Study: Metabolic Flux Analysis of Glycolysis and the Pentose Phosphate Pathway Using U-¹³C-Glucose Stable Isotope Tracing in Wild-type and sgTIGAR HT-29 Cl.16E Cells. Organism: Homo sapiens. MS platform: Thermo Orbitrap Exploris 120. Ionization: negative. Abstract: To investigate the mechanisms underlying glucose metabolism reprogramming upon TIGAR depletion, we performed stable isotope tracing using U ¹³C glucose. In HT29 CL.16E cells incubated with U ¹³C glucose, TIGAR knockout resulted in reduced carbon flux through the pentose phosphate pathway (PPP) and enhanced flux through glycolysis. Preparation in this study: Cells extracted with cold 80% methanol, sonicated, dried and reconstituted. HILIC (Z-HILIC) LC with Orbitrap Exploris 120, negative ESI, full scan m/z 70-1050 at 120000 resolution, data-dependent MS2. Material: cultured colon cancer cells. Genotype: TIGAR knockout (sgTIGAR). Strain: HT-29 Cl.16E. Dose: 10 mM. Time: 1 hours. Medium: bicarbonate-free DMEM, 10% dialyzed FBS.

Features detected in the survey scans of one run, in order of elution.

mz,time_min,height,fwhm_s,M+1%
87.0088,6.13,6.4e5,3,7
129.0194,6.13,4.5e5,1,-
289.1154,6.13,2.7e5,2,18
439.0963,6.13,2.5e5,4,-
516.1067,6.14,5.8e5,2,17
275.0077,6.14,3.0e5,1,-
116.9286,6.14,6.9e5,3,-
363.0099,6.14,6.0e5,1,-
356.9897,6.14,2.2e5,1,-
275.0216,6.14,1.9e5,3,-
97.9594,6.15,6.7e5,1,-
295.8936,6.15,3.1e5,2,-
639.8728,6.15,2.4e5,2,-
218.9052,6.15,2.1e5,2,-
179.8826,6.15,1.4e6,2,-
377.9935,6.15,8.4e5,2,-
336.8588,6.15,5.5e5,2,-
456.8080,6.15,5.4e5,2,-
617.8918,6.15,5.0e5,2,-
176.9169,6.15,5.0e5,2,-
260.8395,6.15,4.4e5,2,-
497.9427,6.15,3.5e5,2,-
737.8418,6.15,3.4e5,2,-
236.8837,6.15,2.8e5,2,-
576.7570,6.15,2.1e5,2,-
778.9761,6.15,1.9e5,2,-
196.8853,6.16,1.2e6,2,-
134.8947,6.16,6.2e5,3,-
195.9269,6.16,3.6e5,2,-
136.8917,6.16,2.6e5,4,-
261.8348,6.16,2.5e5,2,-
519.9242,6.16,2.1e5,2,-
238.8914,6.16,1.9e5,2,-
168.9894,6.16,6.0e5,3,-
398.0273,6.16,3.1e5,4,21
79.9573,6.16,2.8e5,2,-
523.0479,6.16,2.3e5,3,-
118.9421,6.16,2.1e5,3,-
174.9374,6.17,1.3e6,3,-
112.0517,6.17,8.6e5,7,-
393.0105,6.17,4.9e5,3,11
200.9451,6.17,3.1e5,4,-
260.8733,6.17,2.6e5,3,-
358.8407,6.17,2.1e5,2,-
156.9269,6.17,1.9e5,3,-
353.8990,6.17,1.8e5,2,-
594.0951,6.17,1.2e6,2,15
116.9286,6.17,8.7e5,4,-
243.0180,6.17,3.9e5,1,-
249.0381,6.17,3.7e5,1,-
252.9147,6.17,2.9e5,3,-
294.9934,6.18,1.5e6,1,5
588.0750,6.18,1.3e6,2,18
196.8948,6.18,4.3e5,1,-
293.9971,6.18,3.7e5,1,-
117.0104,6.18,3.2e5,2,-
372.9706,6.18,3.0e5,1,-
337.0405,6.18,2.7e5,4,-
193.0264,6.18,1.0e6,1,-
173.0091,6.18,9.2e5,1,12
146.0459,6.18,7.7e5,1,-
87.0087,6.18,6.5e5,2,6
129.0194,6.18,4.5e5,1,-
314.9653,6.18,2.5e5,1,-
235.9916,6.18,2.4e5,3,-
193.0239,6.18,2.0e5,1,-
102.0561,6.18,2.0e5,5,-
141.0170,6.19,1.6e6,12,-
96.9695,6.19,1.2e6,3,-
236.9880,6.19,8.1e5,3,6
71.0139,6.19,7.5e5,3,10
136.0243,6.19,4.8e5,3,10
481.0003,6.19,2.3e5,17,-
168.9894,6.19,5.2e5,1,-
89.0244,6.19,5.9e5,30,-
146.9660,6.20,3.3e5,2,-
447.0626,6.20,2.9e5,3,18
241.0595,6.21,7.6e5,3,7
294.9935,6.21,3.2e5,1,-
195.9058,6.21,2.2e5,4,-
187.9957,6.22,1.1e6,1,-
211.0013,6.22,8.9e5,3,-
308.9783,6.22,6.9e5,3,-
196.8949,6.22,5.4e5,4,-
647.9163,6.22,3.6e5,2,28
691.9649,6.22,2.5e5,2,-
259.0225,6.23,1.2e6,2,7
128.0354,6.23,2.2e5,2,-
113.0155,6.23,2.1e5,5,-
174.9375,6.23,1.9e5,2,-
711.0226,6.23,5.5e5,5,43
312.4638,6.23,2.9e5,3,31
554.9566,6.23,2.6e5,5,-
689.0545,6.23,2.5e5,6,-
630.9515,6.23,2.0e5,5,37
184.9857,6.23,2.0e5,2,-
96.9601,6.24,1.8e6,4,-
135.0506,6.24,1.3e6,1,13
625.9347,6.24,7.2e5,6,26
278.8717,6.24,4.3e5,4,-
236.0234,6.24,3.7e5,3,-
304.4706,6.24,3.2e5,3,-
796.4519,6.24,3.0e5,3,65
611.9577,6.24,2.7e5,5,-
447.9915,6.24,2.6e5,3,-
542.4582,6.24,2.0e5,3,-
785.9674,6.24,1.9e5,3,-
786.9735,6.24,1.9e5,3,-
1045.9413,6.24,1.8e5,1,135
397.9201,6.24,2.0e6,4,15
530.4655,6.24,1.8e6,3,68
609.9609,6.24,1.7e6,6,-
431.0389,6.24,1.3e6,5,25
549.9398,6.24,1.2e6,5,-
783.9646,6.24,8.4e5,3,78
466.0021,6.24,8.1e5,4,29
794.9522,6.24,7.2e5,3,72
538.9482,6.24,7.0e5,4,63
565.9552,6.24,6.1e5,3,16
614.9777,6.24,4.4e5,6,-
1034.9530,6.24,4.4e5,4,-
607.9244,6.24,4.3e5,4,38
264.9801,6.24,4.0e5,3,-
804.4335,6.24,3.7e5,4,52
590.9889,6.24,3.6e5,4,-
265.1479,6.24,3.5e5,4,-
521.9899,6.24,3.1e5,2,-
135.0442,6.24,3.0e5,2,-
669.9698,6.24,3.0e5,4,53
514.0144,6.24,2.1e5,3,-
158.9391,6.24,2.0e5,3,-
550.4413,6.24,1.9e5,4,-
395.9133,6.24,1.9e5,2,-
264.4740,6.24,1.9e6,4,19
115.0037,6.24,1.8e6,2,-
202.0788,6.24,1.5e6,5,17
508.9984,6.24,1.3e6,4,-
415.9307,6.24,1.2e6,4,17
781.4560,6.24,1.2e6,3,70
532.9745,6.24,1.2e6,4,30
96.9696,6.24,1.1e6,3,-
510.0018,6.24,9.2e5,4,-
203.0866,6.24,7.9e5,5,-
266.9824,6.24,5.3e5,4,18
803.4340,6.24,4.5e5,4,-
562.9059,6.24,4.1e5,6,-
346.0557,6.24,3.8e5,4,-
296.8822,6.24,2.8e5,3,-
260.8607,6.24,2.4e5,3,-
293.4587,6.24,1.9e5,3,-
1048.4474,6.24,1.9e5,2,-
202.0263,6.25,9.5e5,5,21
792.4444,6.25,8.2e5,4,87
508.0112,6.25,3.8e5,4,-
235.9737,6.25,2.8e5,5,-
541.9580,6.25,2.5e5,5,-
272.4806,6.25,2.4e5,3,-
74.0248,6.25,2.1e5,9,-
264.4778,6.25,6.1e5,3,-
545.9684,6.25,4.6e5,4,-
591.9930,6.25,3.7e5,5,-
805.9424,6.25,3.2e5,5,97
786.4724,6.25,2.6e5,3,-
265.4818,6.25,2.4e5,3,-
513.0114,6.26,8.8e5,5,-
590.9791,6.26,4.4e5,4,-
394.9080,6.26,2.4e5,4,-
1035.9549,6.26,2.3e5,3,69
217.0030,6.26,1.2e6,7,-
610.9631,6.26,4.8e5,6,-
284.9782,6.26,2.8e5,2,-
293.4858,6.26,2.3e5,3,-
112.0517,6.27,8.8e5,4,-
803.9337,6.27,3.9e5,4,-
541.4563,6.27,3.4e5,4,-
785.4662,6.27,3.1e5,3,-
120.0316,6.27,2.4e5,237,-
543.9443,6.27,2.2e5,9,-
576.9461,6.27,2.1e5,4,-
88.0404,6.27,2.8e5,20,-
603.9567,6.27,2.2e5,7,-
522.4911,6.27,2.0e5,3,-
550.9416,6.28,3.3e5,6,-
631.9417,6.28,2.7e5,10,-
814.4267,6.28,2.5e5,6,62
506.0126,6.28,2.4e5,3,-
168.0431,6.29,7.7e5,2,-
168.9894,6.29,6.1e5,6,-
115.0037,6.29,1.3e6,2,-
532.9872,6.30,5.6e5,9,-
129.0194,6.30,4.2e5,7,-
741.0058,6.30,2.0e5,3,90
96.9696,6.30,9.0e5,4,-
173.0092,6.30,8.4e5,6,-
304.0609,6.30,3.4e5,3,-
113.0154,6.30,2.6e5,1,-
954.0549,6.30,2.3e5,3,42
448.0662,6.30,2.2e5,4,-
476.5193,6.31,3.5e5,4,35
751.9969,6.31,2.0e5,4,65
